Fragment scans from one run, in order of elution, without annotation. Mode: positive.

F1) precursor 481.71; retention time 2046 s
463.3264 (999) / 423.2100 (981) / 397.4348 (706) / 448.5511 (439) / 449.4359 (417) / 406.3947 (364) / 462.4860 (317) / 413.0243 (275) / 395.1906 (237) / 365.2085 (226) / 445.1830 (203) / 381.3499 (202) / 464.3845 (194) / 369.2737 (185) / 435.2459 (184) / 420.9303 (184) / 393.3939 (180) / 407.1626 (170) / 436.1314 (167) / 383.4404 (156) / 437.2655 (155) / 353.3372 (126)

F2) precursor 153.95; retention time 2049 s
136.0691 (999) / 134.9537 (956) / 109.0207 (240) / 93.0815 (192) / 121.9944 (148) / 69.0115 (143) / 111.0981 (120) / 107.1259 (117) / 125.1031 (99) / 121.0308 (85) / 123.1164 (59) / 137.0058 (55) / 126.0362 (41) / 82.9266 (40) / 80.9628 (34)

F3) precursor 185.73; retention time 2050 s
153.1033 (999) / 167.0597 (955) / 157.1253 (366) / 168.0494 (255) / 140.9734 (160) / 110.9720 (130) / 125.0612 (126) / 138.9568 (126) / 149.0718 (72) / 125.9794 (71) / 109.0227 (67) / 98.8982 (66) / 127.0345 (55) / 154.1273 (45) / 93.0665 (44) / 135.0944 (40) / 143.1639 (37) / 158.0886 (33) / 87.0655 (33) / 140.0267 (32)

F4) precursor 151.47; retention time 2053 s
133.0868 (999) / 107.0289 (645) / 123.1534 (613) / 89.0987 (563) / 82.9920 (403) / 109.0044 (378) / 93.0225 (126) / 91.0043 (116) / 108.0811 (100) / 110.9098 (87) / 104.9932 (82) / 137.1785 (71) / 135.1404 (68) / 120.1476 (49) / 119.1559 (42) / 115.1026 (31)

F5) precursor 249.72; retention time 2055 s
203.1315 (999) / 231.0225 (922) / 191.1166 (789) / 205.1788 (520) / 189.1137 (408) / 232.0429 (306) / 181.0078 (291) / 217.0808 (209) / 207.1525 (178) / 220.9813 (172) / 177.0835 (139) / 136.1312 (136) / 213.0717 (120) / 175.0902 (116) / 193.1205 (115) / 204.1308 (113) / 161.0647 (113) / 163.1281 (112) / 165.1179 (109) / 96.9379 (93) / 223.2687 (81) / 219.0860 (78)

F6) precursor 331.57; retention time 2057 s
313.1729 (999) / 240.2519 (744) / 273.1447 (554) / 287.1994 (521) / 285.1851 (480) / 299.0717 (442) / 262.9262 (385) / 203.0937 (348) / 314.1923 (331) / 274.2672 (253) / 271.2401 (243) / 259.1115 (241) / 286.2491 (240) / 253.1520 (223) / 108.0933 (219) / 219.0788 (212) / 288.2185 (194) / 303.1846 (175) / 294.9672 (166) / 201.1024 (118) / 272.0815 (118) / 191.2092 (114)

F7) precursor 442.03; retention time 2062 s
399.2833 (999) / 315.1638 (788) / 413.3134 (172) / 316.2993 (137) / 423.2812 (115) / 395.1009 (91) / 424.3280 (73) / 409.3186 (72) / 373.1570 (58) / 327.3859 (53) / 415.3884 (52) / 171.0980 (48) / 397.1628 (48) / 410.3977 (48) / 384.9255 (39) / 367.3168 (37) / 425.3976 (35) / 396.0749 (34) / 299.2227 (33) / 381.3561 (31) / 374.0939 (30)

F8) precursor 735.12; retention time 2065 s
703.7345 (999) / 701.6720 (546) / 702.6274 (476) / 496.5004 (391) / 717.5547 (390) / 691.3368 (333) / 479.4412 (320) / 688.4047 (289) / 689.4910 (285) / 675.4658 (273) / 456.3452 (272) / 505.5541 (261) / 478.4564 (250) / 677.6438 (230) / 716.3367 (226) / 465.2730 (225) / 477.2592 (197) / 674.3628 (196) / 666.0348 (175) / 507.0794 (172) / 673.7252 (171) / 692.3583 (158)

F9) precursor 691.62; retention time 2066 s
571.5104 (999) / 672.3275 (753) / 631.2282 (362) / 658.4260 (318) / 633.0258 (244) / 649.4316 (242) / 559.4791 (236) / 690.0539 (236) / 489.2901 (208) / 434.5074 (208) / 629.4778 (194) / 666.8607 (192) / 674.6275 (185) / 659.1844 (180) / 354.6697 (169) / 503.4813 (160) / 646.5919 (156) / 476.8490 (148) / 660.6813 (125) / 654.4993 (124) / 661.5760 (120) / 637.4752 (117)

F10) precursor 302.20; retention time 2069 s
245.0837 (999) / 283.2454 (896) / 255.1983 (806) / 284.2744 (643) / 257.1321 (346) / 285.1669 (344) / 187.1381 (314) / 269.1971 (257) / 256.0662 (244) / 241.1915 (233) / 270.1472 (224) / 217.1456 (208) / 231.2267 (206) / 189.0472 (195) / 258.1306 (174) / 183.2344 (170) / 175.1311 (170) / 243.1869 (165) / 233.1374 (146) / 167.1921 (144) / 259.2288 (141) / 224.2266 (141)

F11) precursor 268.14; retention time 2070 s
223.0940 (999) / 181.1531 (817) / 162.9761 (324) / 195.0447 (185) / 179.1473 (176) / 235.1145 (120) / 209.2084 (105) / 224.0554 (104) / 249.0958 (103) / 181.9908 (102) / 250.0390 (92) / 140.9801 (57) / 251.1193 (48) / 222.2200 (47) / 193.1491 (47) / 225.1280 (45) / 153.0833 (44) / 200.0815 (44) / 220.9644 (34) / 197.1322 (32) / 196.0984 (31)

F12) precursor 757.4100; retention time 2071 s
697.4708 (999) / 698.4511 (324) / 573.4882 (197) / 574.5277 (70) / 551.6666 (43)

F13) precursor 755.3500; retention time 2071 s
695.4404 (999) / 696.4577 (370) / 571.4507 (232) / 572.5347 (110)

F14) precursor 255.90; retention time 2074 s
187.1107 (999) / 237.1018 (710) / 124.9990 (652) / 209.1764 (549) / 223.1363 (543) / 183.1906 (440) / 211.0393 (440) / 195.0609 (245) / 139.0890 (235) / 226.9701 (212) / 238.0626 (210) / 213.1558 (202) / 169.0657 (182) / 181.0436 (164) / 111.0798 (162) / 165.0206 (149) / 167.9655 (143) / 127.0104 (141) / 219.1406 (138) / 95.0838 (118) / 179.1689 (110) / 137.0581 (96)

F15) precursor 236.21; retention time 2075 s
162.9502 (999) / 219.0752 (455) / 217.1058 (399) / 179.0869 (387) / 203.0753 (365) / 205.1815 (339) / 193.1695 (297) / 191.1704 (261) / 132.9989 (234) / 218.1084 (205) / 177.2304 (200) / 175.1396 (196) / 123.0641 (170) / 189.0263 (167) / 167.0376 (109) / 209.0978 (92) / 155.0539 (87) / 158.9653 (84) / 151.0509 (84) / 173.0849 (83) / 207.0359 (77) / 195.0909 (76)

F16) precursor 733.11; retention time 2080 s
673.4732 (999) / 701.5815 (597) / 672.4270 (539) / 700.4985 (458) / 674.4065 (336) / 641.2104 (303) / 699.6133 (277) / 687.5546 (265) / 713.8505 (259) / 731.5437 (242) / 715.4470 (220) / 549.1642 (202) / 688.7086 (171) / 671.2529 (149) / 550.2271 (115) / 477.3523 (113) / 503.3926 (108) / 463.1646 (105) / 475.2708 (105) / 689.9708 (103) / 631.6742 (96) / 664.9034 (95)

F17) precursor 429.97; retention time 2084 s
311.3535 (999) / 411.2440 (738) / 387.3054 (718) / 361.1068 (635) / 382.7230 (598) / 412.2833 (578) / 399.3679 (571) / 371.2617 (525) / 384.2708 (408) / 354.3448 (402) / 301.1338 (393) / 369.1559 (390) / 331.3698 (383) / 397.2269 (362) / 287.2225 (354) / 297.1246 (352) / 394.3604 (327) / 305.1393 (322) / 370.2039 (295) / 288.8836 (284) / 293.1559 (281) / 413.2453 (280)

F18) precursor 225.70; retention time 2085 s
207.1548 (999) / 208.1637 (805) / 193.0348 (788) / 165.0672 (507) / 180.1244 (471) / 194.1020 (422) / 179.1947 (413) / 180.9660 (332) / 166.1167 (321) / 182.0490 (291) / 167.1056 (260) / 141.1243 (227) / 125.0565 (223) / 209.0687 (208) / 197.1161 (200) / 137.0721 (198) / 82.9547 (170) / 184.2001 (166) / 158.9651 (141) / 150.0954 (140) / 196.0605 (137) / 195.1039 (133)

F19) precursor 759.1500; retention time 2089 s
698.5020 (999) / 699.4684 (331) / 697.6401 (178) / 574.4885 (167) / 575.4872 (54) / 700.4756 (40) / 552.4930 (39) / 573.4956 (32)

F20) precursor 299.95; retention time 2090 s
271.0552 (999) / 211.0930 (653) / 255.1565 (337) / 225.0980 (250) / 282.2143 (212) / 253.2159 (209) / 281.2484 (188) / 267.2029 (187) / 213.0267 (160) / 231.0337 (143) / 104.0805 (129) / 256.1978 (119) / 239.1296 (110) / 241.1248 (102) / 254.0700 (93) / 181.0298 (91) / 283.2045 (89) / 170.1277 (68) / 268.2722 (68) / 212.0686 (64) / 197.0961 (62) / 214.1697 (62)

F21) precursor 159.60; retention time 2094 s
91.0395 (999) / 101.0312 (127) / 140.9697 (62)

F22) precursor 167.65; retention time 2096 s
121.0409 (999) / 150.0671 (745) / 149.0697 (635) / 135.0112 (327) / 109.0480 (227) / 136.1124 (219) / 123.0386 (196) / 139.0995 (150) / 124.0822 (122) / 137.0562 (121) / 107.0748 (118) / 125.1043 (112) / 151.0618 (97) / 119.9794 (91) / 111.0661 (84) / 98.8847 (80) / 83.0503 (62) / 75.9864 (59) / 73.9505 (56) / 122.0506 (56) / 92.9652 (52) / 74.9730 (41)

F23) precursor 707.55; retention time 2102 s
647.4174 (999) / 675.5053 (900) / 587.6171 (773) / 688.6262 (609) / 661.6108 (571) / 674.4728 (561) / 664.6212 (461) / 588.5870 (320) / 690.2369 (316) / 641.1315 (286) / 464.5589 (253) / 465.4422 (247) / 323.3154 (241) / 571.1194 (225) / 663.4435 (225) / 689.3879 (225) / 539.4686 (224) / 560.7140 (219) / 423.2381 (203) / 485.2067 (201) / 671.5006 (194) / 519.7081 (192)

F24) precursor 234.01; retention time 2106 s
163.0888 (999) / 215.0027 (792) / 186.9405 (567) / 217.1609 (509) / 175.1534 (459) / 216.1014 (398) / 189.0838 (383) / 203.0306 (348) / 96.9645 (331) / 165.0102 (301) / 191.1155 (213) / 173.1798 (212) / 201.1988 (203) / 171.0797 (171) / 188.1949 (142) / 98.9183 (119) / 161.0421 (114) / 174.0640 (114) / 177.1361 (109) / 167.0376 (107) / 176.1756 (104) / 205.0312 (92)

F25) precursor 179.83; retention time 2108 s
161.0341 (999) / 137.0968 (570) / 134.9745 (500) / 161.9976 (470) / 163.0839 (345) / 119.0452 (310) / 133.0577 (260) / 136.0599 (250) / 101.0241 (211) / 147.0088 (180) / 148.0191 (165) / 152.0956 (163) / 104.9831 (157) / 151.0101 (154) / 57.0152 (128) / 121.1181 (124) / 170.0890 (107) / 109.1003 (106) / 134.0632 (97) / 166.0756 (86) / 62.9468 (70) / 107.0761 (67)

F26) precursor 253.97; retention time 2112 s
209.0402 (999) / 235.1289 (807) / 208.0566 (739) / 207.1858 (681) / 193.1140 (612) / 179.1389 (585) / 236.1195 (574) / 195.1873 (474) / 221.2103 (455) / 237.1077 (363) / 167.0612 (349) / 122.9931 (325) / 211.1021 (274) / 225.1290 (263) / 165.0155 (250) / 186.0401 (239) / 223.1309 (205) / 222.1829 (199) / 177.1376 (198) / 209.9595 (197) / 194.0372 (185) / 181.0894 (183)

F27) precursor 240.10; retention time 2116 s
195.0183 (999) / 153.0923 (538) / 167.0117 (254) / 207.1524 (227) / 221.0064 (202) / 135.1212 (142) / 196.0203 (90) / 193.0976 (81) / 151.1204 (63) / 163.0562 (56) / 181.0829 (56) / 154.1419 (43) / 222.1243 (41) / 197.1121 (41) / 208.1646 (37) / 111.1086 (36) / 168.1750 (34) / 83.0138 (31) / 211.2186 (31)

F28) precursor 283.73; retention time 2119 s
265.1294 (999) / 239.1364 (540) / 251.1261 (519) / 266.1437 (388) / 237.1368 (310) / 197.1553 (227) / 223.1051 (222) / 255.1326 (215) / 247.0616 (178) / 140.9567 (174) / 164.9246 (173) / 225.1351 (166) / 195.1317 (150) / 238.1388 (126) / 213.0906 (124) / 215.1839 (109) / 241.1390 (99) / 227.0995 (99) / 210.8537 (86) / 221.1263 (80) / 252.1965 (75) / 209.2482 (74)

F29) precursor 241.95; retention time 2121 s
209.1440 (999) / 197.0694 (875) / 223.0698 (820) / 181.0821 (612) / 224.1482 (568) / 210.1309 (389) / 225.0528 (334) / 175.1012 (325) / 153.0933 (324) / 199.1004 (252) / 195.0446 (245) / 154.9989 (222) / 205.1521 (158) / 171.0390 (154) / 196.0632 (151) / 198.0497 (136) / 182.0535 (125) / 151.1095 (120) / 212.1664 (106) / 173.1185 (103) / 107.0127 (102) / 165.1194 (81)

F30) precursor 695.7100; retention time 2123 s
619.4341 (999) / 637.5776 (869) / 525.4141 (720) / 561.3923 (702) / 677.4962 (500) / 503.4998 (416) / 676.7081 (377) / 579.5485 (328) / 519.3350 (325) / 620.4973 (315) / 521.4738 (298) / 577.3578 (295) / 571.5842 (291) / 663.5314 (241) / 562.6011 (235) / 662.4919 (228) / 635.5765 (206) / 520.3934 (189) / 461.4098 (181) / 445.4484 (161) / 636.6486 (156) / 627.9705 (154)

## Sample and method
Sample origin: Mus musculus
MS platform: LTQ FT
Study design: Mouse embryo tissue sections at embryonic day 12.5 or 15.5 were analysed by nanoDESI mass spectrometry with data-dependent MS/MS. Different embryonic regions (spinal cord, motor pool, limb, abdomen, trunk) and solvents were sampled, covering phospholipids and small metabolites.
Time: embryonic day 12.5
Material: abdomen tissue section
Project: mouse embryo tissue section nanoDESI data dependent collection
Accession: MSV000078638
